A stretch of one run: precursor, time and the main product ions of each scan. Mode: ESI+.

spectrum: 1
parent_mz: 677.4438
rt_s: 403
mz | relative abundance
495.2625 | 100
551.3297 | 65
439.2010 | 58
607.3845 | 40
552.3261 | 30
608.3827 | 18
384.1598 | 16
496.2671 | 16
383.1408 | 16
459.0094 | 15
512.2759 | 15
234.2894 | 13
663.4543 | 13
153.9001 | 13

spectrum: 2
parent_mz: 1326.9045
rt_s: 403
mz | relative abundance
663.4500 | 100
551.3270 | 85
607.3855 | 66
495.2629 | 52
664.4511 | 31
496.2709 | 31
608.4014 | 26
609.4038 | 24
552.3477 | 23
685.4182 | 21
665.4615 | 19
110.9226 | 15
423.1277 | 15
439.1451 | 15

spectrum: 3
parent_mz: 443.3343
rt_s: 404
mz | relative abundance
443.3335 | 100
354.1831 | 25
271.1051 | 18
170.1003 | 16
402.0625 | 16
150.0920 | 14
222.0336 | 14
253.1020 | 14
232.1860 | 12
403.4485 | 12
280.0620 | 12
352.6849 | 12
252.9595 | 12
353.1755 | 12

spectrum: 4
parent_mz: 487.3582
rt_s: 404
mz | relative abundance
487.3616 | 100
441.1619 | 72
353.3163 | 60
220.9258 | 57
428.8706 | 57
136.1131 | 55
219.0484 | 55
253.0925 | 55
341.1299 | 53
385.3857 | 53
481.8744 | 53
209.0323 | 47
390.6982 | 47
335.1606 | 45

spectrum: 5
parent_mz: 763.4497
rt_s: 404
mz | relative abundance
687.4420 | 100
686.4471 | 93
685.4399 | 80
165.9774 | 63
183.0952 | 61
512.0688 | 56
488.3622 | 53
490.8329 | 51
688.4408 | 51
455.3241 | 49
719.4150 | 48
523.2720 | 47
722.6590 | 47
203.0643 | 45

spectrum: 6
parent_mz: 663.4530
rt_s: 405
mz | relative abundance
495.2639 | 100
439.2019 | 49
551.3263 | 45
383.1395 | 45
496.2686 | 32
552.3313 | 23
440.2010 | 21
327.0788 | 18
608.3956 | 13
384.1441 | 12
607.3856 | 12
251.0465 | 9
497.2693 | 7
441.2083 | 7

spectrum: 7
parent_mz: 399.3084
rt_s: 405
mz | relative abundance
399.3073 | 100
181.1184 | 17
200.1141 | 17
190.9500 | 17
220.7424 | 17
283.2453 | 16
324.0674 | 16
185.1212 | 16
239.1460 | 15
253.1241 | 15
380.3813 | 15
129.0687 | 15
353.6736 | 15
367.1261 | 15

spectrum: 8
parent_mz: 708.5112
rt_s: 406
mz | relative abundance
439.1946 | 100
551.3259 | 98
551.3180 | 66
251.0480 | 63
608.3915 | 61
496.2707 | 49
495.2627 | 45
663.4466 | 44
440.2177 | 40
399.3230 | 39
409.0888 | 39
438.8198 | 39
383.1428 | 37
552.3291 | 37

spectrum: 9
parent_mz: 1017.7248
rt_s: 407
mz | relative abundance
355.2818 | 100
356.2796 | 25
685.4280 | 18
353.2562 | 16
686.4283 | 15
174.1527 | 13
358.1610 | 13
266.8484 | 11
777.4969 | 11
353.8512 | 10
235.0973 | 10
343.9044 | 10
357.1460 | 10
123.9492 | 10

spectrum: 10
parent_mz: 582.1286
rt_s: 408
mz | relative abundance
582.1245 | 100
580.1246 | 66
368.3492 | 16
311.2928 | 14
579.1274 | 10
296.9785 | 8
298.9804 | 7
369.3511 | 6
299.9777 | 6
128.1071 | 5
297.9782 | 5
102.0932 | 5
394.3787 | 4
295.9834 | 4

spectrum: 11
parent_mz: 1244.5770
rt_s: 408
mz | relative abundance
582.1266 | 100
580.1281 | 41
583.1294 | 25
581.1349 | 20
584.1276 | 18
579.1304 | 15
578.1279 | 10
585.1335 | 6
582.4687 | 5
368.3515 | 4

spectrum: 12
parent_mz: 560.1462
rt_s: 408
mz | relative abundance
275.9915 | 100
273.9934 | 66
200.9418 | 58
147.1163 | 55
278.9320 | 42
411.0224 | 32
465.0851 | 31
214.9587 | 30
467.0813 | 29
277.9927 | 24
274.9964 | 24
276.9312 | 21
276.9973 | 20
182.9496 | 17

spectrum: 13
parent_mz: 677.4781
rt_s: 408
mz | relative abundance
677.4773 | 100
439.2011 | 88
551.3287 | 73
495.2622 | 68
607.3845 | 61
383.1450 | 46
496.2682 | 27
552.3332 | 21
663.4368 | 17
608.3978 | 13
664.4460 | 13
440.2007 | 11
147.1125 | 10
363.1733 | 10

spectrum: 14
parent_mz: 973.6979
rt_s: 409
mz | relative abundance
685.4375 | 100
686.4343 | 74
311.2527 | 67
309.1234 | 63
312.2530 | 54
638.7720 | 24
241.7258 | 23
313.2598 | 22
414.9423 | 22
856.0556 | 21
129.9882 | 20
687.4326 | 20
315.1407 | 20
584.1291 | 20

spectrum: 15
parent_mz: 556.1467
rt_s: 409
mz | relative abundance
273.9966 | 100
271.9975 | 65
275.9900 | 63
147.1141 | 61
212.9533 | 43
133.0995 | 40
465.1154 | 35
274.9310 | 35
278.9368 | 32
465.0748 | 31
409.0234 | 30
178.0589 | 27
214.9597 | 27
147.0618 | 26

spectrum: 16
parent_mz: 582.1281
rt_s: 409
mz | relative abundance
582.1287 | 100
311.2929 | 92
580.1255 | 89
368.3500 | 59
314.9852 | 41
369.3580 | 40
368.3555 | 39
156.9871 | 23
312.2956 | 23
134.9846 | 23
228.1490 | 22
371.4022 | 21
109.0960 | 21
233.0634 | 21

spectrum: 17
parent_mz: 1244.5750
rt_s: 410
mz | relative abundance
582.1236 | 100
580.1313 | 63
583.1313 | 51
368.3517 | 39
579.1286 | 34
584.1212 | 32
582.4673 | 26
578.1218 | 18
581.1288 | 17
578.1408 | 15
583.4696 | 15
685.4437 | 14
1038.1045 | 10
319.6865 | 10

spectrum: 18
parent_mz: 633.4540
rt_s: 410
mz | relative abundance
633.4532 | 100
631.5163 | 8
543.7841 | 8
278.7513 | 8
583.6519 | 8
374.4578 | 7
259.1443 | 7
419.2189 | 7
271.9054 | 7
377.3094 | 7
631.4532 | 7
387.2361 | 6
427.4170 | 6
437.2246 | 6

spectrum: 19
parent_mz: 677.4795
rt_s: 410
mz | relative abundance
551.3255 | 100
495.2664 | 79
607.3933 | 78
439.1997 | 60
677.4794 | 48
496.2655 | 45
383.1420 | 31
552.3244 | 27
663.4557 | 24
384.1440 | 23
440.2105 | 22
608.3900 | 18
664.4705 | 14
308.1152 | 11

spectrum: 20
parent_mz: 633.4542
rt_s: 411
mz | relative abundance
633.4522 | 100
205.0860 | 17
526.2725 | 14
593.2503 | 14
177.1654 | 13
227.0891 | 13
310.1471 | 13
382.2432 | 12
247.8701 | 12
437.2290 | 12
584.6816 | 12
312.1693 | 11
378.2999 | 11
534.0447 | 11

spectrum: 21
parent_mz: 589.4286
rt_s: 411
mz | relative abundance
589.4258 | 100
391.2770 | 8
435.2585 | 8
564.6860 | 7
206.9228 | 7
310.1436 | 7
301.1364 | 6
567.4277 | 6
321.9790 | 6
578.5521 | 6
392.3919 | 6
275.2997 | 6
555.9326 | 6
305.6907 | 6

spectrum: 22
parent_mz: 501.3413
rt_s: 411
mz | relative abundance
501.3409 | 100
373.9883 | 32
363.1597 | 28
141.0710 | 27
358.2646 | 27
280.3388 | 26
467.3066 | 24
490.2602 | 23
499.3962 | 23
277.1356 | 22
170.1056 | 21
385.2532 | 20
148.0702 | 20
335.0662 | 18

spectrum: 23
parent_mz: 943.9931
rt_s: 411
mz | relative abundance
685.4320 | 100
686.4411 | 42
282.1998 | 31
128.9580 | 20
284.2043 | 18
133.9853 | 16
286.2245 | 16
190.0574 | 16
361.2355 | 16
470.2369 | 16
283.2397 | 15
635.6030 | 15
807.6760 | 15
166.0981 | 15

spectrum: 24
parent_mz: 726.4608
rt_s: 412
mz | relative abundance
685.4346 | 100
686.4374 | 44
687.4383 | 11

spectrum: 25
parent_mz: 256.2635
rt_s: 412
mz | relative abundance
256.2627 | 100
116.1113 | 26
102.0950 | 21
214.2237 | 20
130.1263 | 18
100.0731 | 16
158.1589 | 16
210.8752 | 15
117.1064 | 15
144.1321 | 15
97.0657 | 12
104.1435 | 8
198.1986 | 6

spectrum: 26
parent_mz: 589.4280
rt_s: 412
mz | relative abundance
589.4257 | 100
182.0813 | 10
330.2416 | 10
369.8962 | 9
348.1502 | 9
440.8485 | 9
585.8754 | 9
552.0768 | 8
401.3007 | 8
289.2459 | 7
203.0275 | 7
203.1466 | 7
508.3645 | 7
318.8259 | 7

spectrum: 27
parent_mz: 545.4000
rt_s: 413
mz | relative abundance
545.3996 | 100
356.2529 | 8
153.0988 | 8
305.0123 | 8
290.1910 | 8
303.0342 | 7
501.3435 | 7
293.8404 | 7
272.2730 | 6
503.4580 | 6
228.0678 | 6
238.0792 | 6
172.0710 | 6
349.2019 | 6

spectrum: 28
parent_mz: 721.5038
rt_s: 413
mz | relative abundance
685.4327 | 100
721.5060 | 17
495.2655 | 16
551.3251 | 11
439.1998 | 7
440.1992 | 6
552.3392 | 5
316.1342 | 4
383.1471 | 4
496.2647 | 4
384.1290 | 4
553.3495 | 4
607.3792 | 4
376.1967 | 3

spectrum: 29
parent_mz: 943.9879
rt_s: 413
mz | relative abundance
685.4365 | 100
686.4352 | 57
687.4375 | 42
703.1143 | 15
278.9906 | 15
688.4498 | 15
556.0730 | 13
285.1964 | 13
216.9180 | 12
92.1126 | 12
151.0640 | 12
577.5803 | 12
284.2238 | 11
284.3369 | 11

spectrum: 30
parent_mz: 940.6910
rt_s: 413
mz | relative abundance
685.4342 | 100
686.4356 | 36
687.4432 | 16
401.8550 | 11
684.8684 | 8
688.4584 | 7
404.4246 | 6
833.3929 | 6
279.1835 | 6
284.0733 | 6
312.8623 | 5
669.2904 | 5
278.2498 | 5
277.1785 | 5

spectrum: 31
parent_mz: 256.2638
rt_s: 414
mz | relative abundance
256.2654 | 100
129.0687 | 23
171.0334 | 19
158.0937 | 19
175.1049 | 17
172.1049 | 17
184.1102 | 17
189.0816 | 17
140.9905 | 16
185.1233 | 16
226.1391 | 16
142.0725 | 16
154.0656 | 16
171.1025 | 16

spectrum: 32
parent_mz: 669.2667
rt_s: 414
mz | relative abundance
378.1190 | 100
255.0872 | 45
288.0674 | 30
497.2743 | 25
496.2730 | 22
347.1342 | 21
238.0853 | 19
256.0967 | 19
212.0325 | 18
234.0729 | 18
465.1601 | 18
287.0797 | 17
441.2077 | 17
669.2613 | 16

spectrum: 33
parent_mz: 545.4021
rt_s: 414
mz | relative abundance
545.4009 | 100
245.0640 | 12
266.7153 | 11
352.6805 | 11
264.0436 | 10
533.3177 | 10
262.8548 | 10
160.9847 | 9
139.1531 | 9
542.2348 | 9
339.1550 | 9
514.8965 | 8
110.1045 | 8
107.8605 | 8

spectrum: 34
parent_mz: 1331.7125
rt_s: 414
mz | relative abundance
669.2675 | 100
670.2686 | 68
465.1647 | 60
255.0856 | 56
378.1208 | 46
347.1325 | 24
550.2296 | 23
671.2730 | 22
379.1280 | 20
238.0824 | 18
466.1652 | 18
254.0785 | 16
256.0857 | 13
348.1337 | 11

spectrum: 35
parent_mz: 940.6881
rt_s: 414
mz | relative abundance
685.4281 | 100
686.4456 | 56
276.2447 | 26
278.2150 | 23
495.3585 | 23
597.1343 | 21
564.1133 | 21
277.2745 | 19
281.1556 | 19
276.1663 | 19
495.2433 | 19
631.0544 | 19
687.4313 | 19
161.0099 | 18

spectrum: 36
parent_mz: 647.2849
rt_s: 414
mz | relative abundance
184.0964 | 100
183.0914 | 88
125.0619 | 68
254.0962 | 62
93.0586 | 56
211.0886 | 47
253.0964 | 43
444.1811 | 42
105.0530 | 40
160.1122 | 39
129.0823 | 31
121.0219 | 30
170.0898 | 30
476.2765 | 30

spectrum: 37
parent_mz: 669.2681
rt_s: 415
mz | relative abundance
255.0866 | 100
378.1202 | 72
379.1237 | 24
347.1370 | 18
238.0830 | 18
254.0779 | 16
212.0310 | 16
409.1064 | 15
273.0924 | 14
465.1592 | 14
331.1133 | 14
466.1684 | 13
328.0826 | 12
256.0898 | 12

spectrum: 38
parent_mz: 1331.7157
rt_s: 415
mz | relative abundance
669.2673 | 100
255.0862 | 33
670.2697 | 33
465.1634 | 31
378.1209 | 25
347.1357 | 24
466.1718 | 14
379.1254 | 9
254.0762 | 8
550.2292 | 8
671.2698 | 7
409.1056 | 6
551.2375 | 5
238.0862 | 5

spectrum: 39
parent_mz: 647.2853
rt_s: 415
mz | relative abundance
183.0910 | 100
125.0606 | 88
253.0996 | 48
211.0906 | 37
223.0846 | 34
254.0916 | 31
160.1125 | 30
307.1358 | 30
214.0837 | 28
206.1112 | 22
135.0076 | 21
513.2673 | 21
161.1134 | 21
169.9159 | 20

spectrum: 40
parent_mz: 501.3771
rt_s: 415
mz | relative abundance
501.3774 | 100
343.2209 | 10
305.1551 | 9
109.1001 | 8
392.1509 | 8
453.3300 | 8
224.1173 | 7
309.3025 | 7
269.0280 | 7
408.0949 | 7
452.8809 | 7
250.1558 | 7
91.0535 | 6
469.2096 | 5

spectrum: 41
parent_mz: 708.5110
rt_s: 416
mz | relative abundance
495.2654 | 100
551.3298 | 48
439.2058 | 36
607.3857 | 32
608.3928 | 29
496.2560 | 27
497.2719 | 26
663.4379 | 25
307.1062 | 21
552.3369 | 19
663.4490 | 17
144.0818 | 17
327.0788 | 16
553.3412 | 14

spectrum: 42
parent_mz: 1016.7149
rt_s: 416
mz | relative abundance
685.4315 | 100
686.4341 | 51
687.4414 | 27
682.4116 | 6
682.9217 | 6
303.0860 | 6
675.7003 | 5
369.3526 | 5
494.9243 | 5
648.3757 | 5
356.3078 | 5
667.9982 | 5
183.0816 | 5
355.2416 | 5

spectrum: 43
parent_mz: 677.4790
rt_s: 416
mz | relative abundance
495.2635 | 100
551.3253 | 91
439.2032 | 55
607.3870 | 37
383.1394 | 36
496.2723 | 23
552.3291 | 21
663.4446 | 19
677.4731 | 18
608.3877 | 16
440.2062 | 16
384.1486 | 12
327.0742 | 12
497.2782 | 8

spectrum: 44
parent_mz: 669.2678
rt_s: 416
mz | relative abundance
378.1214 | 100
255.0850 | 79
498.2639 | 60
384.1432 | 52
554.3348 | 50
238.0811 | 48
348.1390 | 48
333.0648 | 46
440.1996 | 43
497.2685 | 39
379.1202 | 37
496.2650 | 37
610.3971 | 36
147.0474 | 35

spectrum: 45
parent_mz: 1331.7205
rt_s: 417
mz | relative abundance
669.2654 | 100
670.2683 | 49
465.1624 | 45
255.0862 | 44
552.3350 | 25
378.1199 | 22
254.0781 | 21
551.3253 | 17
379.1327 | 15
466.1714 | 13
609.3980 | 13
671.2735 | 12
347.1323 | 10
685.4830 | 9

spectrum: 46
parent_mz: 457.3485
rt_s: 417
mz | relative abundance
457.3486 | 100
214.2207 | 19
392.9635 | 16
372.3501 | 16
213.0455 | 13
384.3198 | 13
378.2997 | 13
302.2724 | 12
369.1577 | 12
384.4485 | 12
163.1409 | 12
423.2465 | 12
254.0433 | 12
157.0170 | 10

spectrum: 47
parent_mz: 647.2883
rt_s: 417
mz | relative abundance
211.0950 | 100
253.0956 | 77
323.1440 | 58
609.5665 | 56
296.1582 | 54
568.2193 | 54
437.2120 | 52
400.3283 | 51
416.2330 | 51
133.9852 | 49
309.8945 | 49
182.0786 | 48
296.9498 | 48
537.4671 | 48

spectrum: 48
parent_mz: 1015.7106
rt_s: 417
mz | relative abundance
685.4321 | 100
686.4376 | 59
355.2747 | 31
687.4530 | 23
512.2490 | 20
682.8945 | 20
209.1158 | 16
297.1213 | 16
351.2345 | 16
782.4779 | 16
357.1914 | 16
1006.1873 | 16
357.2629 | 15
357.2328 | 15

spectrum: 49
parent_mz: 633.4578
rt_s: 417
mz | relative abundance
633.4603 | 100
279.9388 | 25
333.1814 | 22
213.1588 | 21
531.0404 | 20
300.1687 | 20
223.1739 | 20
467.2159 | 19
617.4888 | 19
499.8783 | 17
373.1993 | 16
434.7600 | 15
470.1631 | 15
513.2811 | 15

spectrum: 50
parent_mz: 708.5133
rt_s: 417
mz | relative abundance
495.2631 | 100
607.3970 | 70
551.3297 | 46
663.4446 | 43
439.1991 | 29
552.3292 | 25
608.3922 | 23
440.2039 | 22
497.2800 | 21
177.0460 | 20
664.4493 | 20
369.3436 | 19
699.9565 | 19
185.8823 | 18

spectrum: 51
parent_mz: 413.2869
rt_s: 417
mz | relative abundance
287.0343 | 100
413.2815 | 77
223.8017 | 68
162.1307 | 62
404.7648 | 62
186.1212 | 60
273.0190 | 56
147.1201 | 55
328.0606 | 52
367.8282 | 52
97.0990 | 51
148.1258 | 51
251.0007 | 50
369.1119 | 50

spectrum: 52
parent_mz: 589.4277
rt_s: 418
mz | relative abundance
589.4261 | 100
587.3893 | 12
121.0658 | 9
260.2382 | 9
129.0756 | 9
210.1360 | 8
395.1526 | 8
558.7941 | 8
419.2150 | 8
536.1901 | 8
142.9351 | 8
254.2021 | 8
549.4287 | 8
287.0466 | 8

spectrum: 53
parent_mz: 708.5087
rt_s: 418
mz | relative abundance
495.2623 | 100
551.3255 | 71
496.2576 | 42
439.2020 | 40
607.3984 | 37
383.1342 | 30
663.4415 | 24
552.3347 | 20
608.3968 | 18
372.3772 | 18
384.1509 | 17
158.9634 | 16
497.2744 | 16
664.4656 | 15

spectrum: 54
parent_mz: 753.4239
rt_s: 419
mz | relative abundance
685.4383 | 100
686.4230 | 24
647.4162 | 17
532.3533 | 15
687.4505 | 15
552.3203 | 13
307.1232 | 13
336.1965 | 13
365.1499 | 13
498.3491 | 13
608.3881 | 13
671.4088 | 13
266.0723 | 12
424.2505 | 11

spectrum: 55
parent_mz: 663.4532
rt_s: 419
mz | relative abundance
495.2651 | 100
439.2014 | 65
551.3258 | 60
383.1399 | 52
496.2657 | 35
440.2053 | 29
327.0768 | 27
607.3860 | 22
552.3279 | 21
384.1432 | 17
307.1108 | 9
608.3932 | 8
251.0455 | 7
497.2703 | 7

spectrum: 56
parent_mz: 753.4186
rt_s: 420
mz | relative abundance
685.4321 | 100
686.4232 | 78
489.1278 | 29
275.2070 | 25
277.1386 | 24
511.8076 | 24
635.2161 | 21
369.2839 | 21
663.4537 | 21
325.2152 | 20
687.4327 | 20
647.4554 | 20
691.4122 | 20
706.3371 | 20

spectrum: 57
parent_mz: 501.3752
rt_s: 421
mz | relative abundance
501.3748 | 100
481.7301 | 8
230.2007 | 8
208.8798 | 8
95.0894 | 7
135.1141 | 7
490.0173 | 6
184.8842 | 6
110.0690 | 6
68.0525 | 6
91.0669 | 5
443.6946 | 5
110.0335 | 5
327.2247 | 5

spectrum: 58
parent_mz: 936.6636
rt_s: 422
mz | relative abundance
274.2155 | 100
275.2163 | 42
685.4216 | 10
273.1670 | 9
274.1766 | 6
686.4837 | 6
934.6351 | 5
216.9355 | 5
605.7983 | 5
248.1613 | 5
686.4316 | 5
766.4265 | 5
180.0061 | 4
249.1625 | 4

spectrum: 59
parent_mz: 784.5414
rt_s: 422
mz | relative abundance
122.0978 | 100
123.0932 | 48
685.4290 | 25
607.3690 | 15
106.0963 | 13
111.0358 | 12
494.2693 | 12
119.0854 | 12
313.8839 | 12
124.0869 | 11
122.0597 | 11
369.2762 | 11
495.2704 | 10
133.9921 | 10

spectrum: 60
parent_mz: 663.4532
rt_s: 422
mz | relative abundance
495.2645 | 100
439.2010 | 68
551.3290 | 61
383.1400 | 53
496.2689 | 34
327.0766 | 31
552.3312 | 20
607.3845 | 20
440.2061 | 15
384.1435 | 12
608.3932 | 11
497.2723 | 7
328.0800 | 7
307.1071 | 7

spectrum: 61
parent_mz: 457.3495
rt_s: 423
mz | relative abundance
457.3474 | 100
149.0648 | 11
327.8516 | 9
233.0329 | 9
397.3949 | 9
211.0688 | 8
329.1791 | 8
170.1158 | 8
174.1449 | 8
133.0676 | 8
111.0442 | 7
127.0305 | 7
198.0613 | 7
229.8024 | 7

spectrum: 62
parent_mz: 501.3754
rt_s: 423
mz | relative abundance
501.3801 | 100
177.1069 | 21
167.1462 | 19
111.1176 | 18
465.1704 | 18
189.0981 | 18
349.0234 | 17
319.2133 | 15
195.8157 | 14
499.4779 | 14
311.1607 | 13
457.2841 | 12
370.1910 | 12
101.0911 | 11

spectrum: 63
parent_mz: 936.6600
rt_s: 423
mz | relative abundance
685.4296 | 100
274.2146 | 90
686.4246 | 50
275.2272 | 43
551.3287 | 41
272.1417 | 34
271.1832 | 31
525.7471 | 30
277.1743 | 29
583.3344 | 28
265.9650 | 28
275.1906 | 28
279.1950 | 28
934.9544 | 28

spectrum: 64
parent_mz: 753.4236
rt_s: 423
mz | relative abundance
685.4294 | 100
686.4421 | 35
692.4102 | 17
495.2727 | 14
276.1257 | 13
648.5130 | 13
698.4777 | 13
692.2322 | 13
94.0663 | 12
379.7333 | 12
426.2155 | 11
195.8435 | 11
751.4810 | 11
202.1361 | 11

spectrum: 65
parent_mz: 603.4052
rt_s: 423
mz | relative abundance
603.4012 | 100
284.6909 | 18
558.4127 | 18
431.2604 | 17
528.3607 | 17
194.9921 | 17
149.0380 | 16
389.4756 | 15
397.1727 | 15
304.1127 | 14
564.4255 | 14
152.1865 | 14
267.1739 | 14
418.2251 | 13

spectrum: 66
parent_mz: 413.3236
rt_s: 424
mz | relative abundance
413.3198 | 100
305.0437 | 25
147.1183 | 24
269.0193 | 18
287.0291 | 17
323.0544 | 17
230.9623 | 13
105.0717 | 13
229.0998 | 13
285.0501 | 12
123.0622 | 11
237.8669 | 11
131.0616 | 10
232.8900 | 10

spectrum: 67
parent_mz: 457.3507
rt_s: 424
mz | relative abundance
457.3469 | 100
181.0647 | 50
360.0294 | 50
243.0646 | 46
260.1705 | 45
212.0762 | 43
253.0575 | 42
128.0554 | 41
455.3282 | 35
315.1970 | 34
399.0191 | 30
193.1703 | 27
251.0605 | 25
303.1449 | 25

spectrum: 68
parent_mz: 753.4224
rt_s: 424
mz | relative abundance
685.4342 | 100
686.4311 | 61
477.2759 | 26
687.4456 | 26
118.0948 | 22
688.4510 | 21
133.0858 | 20
397.3193 | 20
727.4606 | 19
195.0949 | 18
225.0420 | 18
551.3083 | 18
686.4925 | 18
158.9833 | 17

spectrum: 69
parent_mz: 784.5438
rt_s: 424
mz | relative abundance
122.0967 | 100
781.4890 | 34
123.0960 | 32
383.1383 | 30
496.2767 | 20
781.5221 | 19
663.4487 | 17
686.4367 | 17
439.2036 | 16
110.0084 | 16
525.7377 | 15
492.7836 | 14
337.0945 | 13
613.1045 | 13

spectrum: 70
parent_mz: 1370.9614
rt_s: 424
mz | relative abundance
663.4550 | 100
607.3890 | 50
664.4544 | 49
551.3273 | 34
665.4542 | 33
709.5082 | 30
608.3942 | 27
495.2559 | 20
708.5056 | 16
609.3957 | 15
184.9039 | 14
440.2078 | 14
497.2543 | 13
703.4185 | 13

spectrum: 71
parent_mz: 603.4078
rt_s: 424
mz | relative abundance
603.4043 | 100
158.9682 | 33
229.1962 | 30
307.1082 | 30
347.1814 | 30
401.3323 | 28
181.1585 | 27
140.1079 | 26
557.3772 | 25
403.2365 | 24
465.1787 | 24
329.2331 | 24
461.3191 | 24
283.2586 | 23

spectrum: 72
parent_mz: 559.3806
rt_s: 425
mz | relative abundance
559.3820 | 100
325.9980 | 11
307.2303 | 11
537.6882 | 11
487.0609 | 10
147.1149 | 10
259.1313 | 10
349.2314 | 10
244.1860 | 10
332.0958 | 10
343.2762 | 9
474.4276 | 9
419.2959 | 8
353.6828 | 8

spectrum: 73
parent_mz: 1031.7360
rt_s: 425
mz | relative abundance
369.2971 | 100
370.2957 | 28
685.4301 | 15
495.2543 | 9
371.3044 | 9
247.1746 | 6
375.3062 | 6
382.1960 | 6
372.2021 | 6
664.5919 | 6
328.2154 | 6
176.0885 | 5
67.0514 | 5
226.9449 | 5

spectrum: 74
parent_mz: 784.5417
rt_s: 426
mz | relative abundance
122.0963 | 100
123.0963 | 29
685.4426 | 22
124.0890 | 20
107.0750 | 20
747.3920 | 15
780.9971 | 14
682.9368 | 12
663.4328 | 12
374.2572 | 12
607.3773 | 12
686.4302 | 11
447.8124 | 10
495.1367 | 10

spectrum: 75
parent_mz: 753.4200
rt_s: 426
mz | relative abundance
685.4341 | 100
686.4333 | 50
647.4030 | 16
424.7748 | 16
363.8194 | 15
648.3047 | 15
151.0664 | 14
467.8267 | 14
597.2118 | 14
692.4254 | 14
94.0597 | 14
608.4020 | 13
406.7009 | 13
688.3307 | 12

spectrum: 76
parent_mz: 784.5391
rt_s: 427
mz | relative abundance
122.0960 | 100
123.0974 | 37
495.2580 | 33
124.0843 | 31
686.4432 | 22
496.2606 | 22
685.4268 | 21
607.3800 | 20
384.1518 | 19
607.5286 | 19
708.4490 | 18
407.9864 | 18
499.0470 | 18
502.1367 | 18

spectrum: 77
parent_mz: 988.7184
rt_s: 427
mz | relative abundance
325.2690 | 100
685.4346 | 95
326.2749 | 43
686.4333 | 39
325.2192 | 26
327.2173 | 16
327.2792 | 13
328.2659 | 11
223.8492 | 10
687.4904 | 10
259.8527 | 9
227.0918 | 9
324.1715 | 9
328.2371 | 9

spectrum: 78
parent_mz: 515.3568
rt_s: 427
mz | relative abundance
515.3506 | 100
145.0917 | 23
183.1247 | 19
175.1548 | 17
398.2124 | 17
429.3775 | 16
365.2978 | 16
513.4197 | 16
147.1174 | 15
182.1161 | 15
204.1832 | 15
161.0301 | 14
227.0738 | 14
362.6967 | 14

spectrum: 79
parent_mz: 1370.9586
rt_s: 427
mz | relative abundance
663.4563 | 100
664.4496 | 69
551.3385 | 50
495.2582 | 44
552.3258 | 44
708.4922 | 42
607.3905 | 39
608.3918 | 30
665.4584 | 25
609.3912 | 19
664.5561 | 15
709.5533 | 14
685.4420 | 13
166.1723 | 12

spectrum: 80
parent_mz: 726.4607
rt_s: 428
mz | relative abundance
685.4344 | 100
686.4381 | 51
687.4399 | 14
688.4445 | 2

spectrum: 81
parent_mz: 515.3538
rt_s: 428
mz | relative abundance
515.3579 | 100
200.1422 | 27
295.0971 | 27
461.3148 | 24
498.4240 | 24
513.2673 | 24
251.0535 | 23
299.0524 | 23
133.0652 | 23
221.2128 | 21
304.1403 | 20
190.9967 | 20
361.1140 | 20
479.4611 | 20

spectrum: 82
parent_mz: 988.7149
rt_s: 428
mz | relative abundance
325.2705 | 100
685.4315 | 91
686.4363 | 77
686.4257 | 46
327.2650 | 36
491.3795 | 28
271.8100 | 26
667.0417 | 26
687.4254 | 25
239.2290 | 24
325.9028 | 24
439.1783 | 23
782.7615 | 23
263.9336 | 22

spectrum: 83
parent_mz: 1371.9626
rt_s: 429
mz | relative abundance
663.4547 | 100
664.4554 | 82
551.3231 | 64
607.3818 | 50
495.2610 | 48
608.3951 | 34
708.5151 | 32
552.3304 | 30
496.2616 | 16
709.5131 | 15
609.3795 | 14
685.4351 | 14
407.2350 | 12
665.4601 | 11

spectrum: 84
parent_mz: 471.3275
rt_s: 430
mz | relative abundance
471.3263 | 100
102.8859 | 29
313.3023 | 28
254.1542 | 24
453.1521 | 22
184.8902 | 21
330.1547 | 21
163.1417 | 21
453.9066 | 20
323.1224 | 19
211.1121 | 17
199.0063 | 16
245.1574 | 16
289.8655 | 16

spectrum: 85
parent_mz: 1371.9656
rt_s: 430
mz | relative abundance
663.4511 | 100
551.3291 | 47
607.3848 | 46
552.3240 | 44
664.4538 | 34
495.2593 | 29
708.5020 | 21
608.3829 | 21
685.4362 | 16
609.3909 | 16
709.5001 | 14
665.4612 | 13
503.7124 | 9
288.9344 | 9

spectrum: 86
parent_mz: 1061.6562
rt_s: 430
mz | relative abundance
399.2103 | 100
358.3049 | 45
685.4283 | 44
401.2192 | 42
400.2184 | 32
402.3976 | 29
403.2380 | 27
192.9961 | 23
400.3813 | 21
182.8932 | 20
129.9815 | 20
302.1305 | 19
396.2443 | 19
399.3602 | 19

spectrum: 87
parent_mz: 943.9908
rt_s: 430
mz | relative abundance
685.4340 | 100
282.1831 | 68
686.4338 | 64
278.1480 | 63
607.3582 | 46
279.1168 | 44
278.2098 | 38
279.0670 | 37
282.2099 | 37
612.2473 | 37
153.0716 | 37
280.1580 | 35
280.7852 | 35
687.4667 | 35

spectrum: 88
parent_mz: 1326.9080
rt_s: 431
mz | relative abundance
663.4488 | 100
551.3262 | 94
495.2656 | 90
607.3896 | 75
608.3929 | 38
664.4534 | 36
439.2037 | 27
552.3300 | 22
609.3941 | 14
496.2717 | 14
311.2906 | 7
497.2714 | 7
226.9570 | 7
440.2023 | 7

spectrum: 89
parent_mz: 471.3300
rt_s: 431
mz | relative abundance
471.3237 | 100
469.3350 | 42
133.1043 | 40
200.8638 | 37
270.2112 | 37
131.9632 | 35
161.1363 | 33
416.7489 | 31
200.9428 | 30
168.0945 | 28
221.2248 | 28
58.9468 | 27
111.0379 | 27
469.3737 | 26

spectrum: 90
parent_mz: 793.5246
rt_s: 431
mz | relative abundance
793.5286 | 100
130.1613 | 54
685.4404 | 43
495.2754 | 30
136.1038 | 24
282.1711 | 23
133.0767 | 20
518.0811 | 19
551.3177 | 18
375.8147 | 17
533.2856 | 17
195.1089 | 17
264.1440 | 16
648.2900 | 16

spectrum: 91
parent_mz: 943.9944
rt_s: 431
mz | relative abundance
685.4308 | 100
495.2556 | 49
285.1954 | 44
285.1377 | 37
663.4377 | 37
461.7896 | 35
266.1826 | 30
439.1869 | 30
600.6462 | 30
280.0754 | 29
177.1520 | 27
282.2714 | 26
287.1514 | 26
279.2252 | 26

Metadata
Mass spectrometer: maXis
Dose: 10 µM
Extract: methanol
Run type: standard
Project: NIH Pharmacologically Active Library
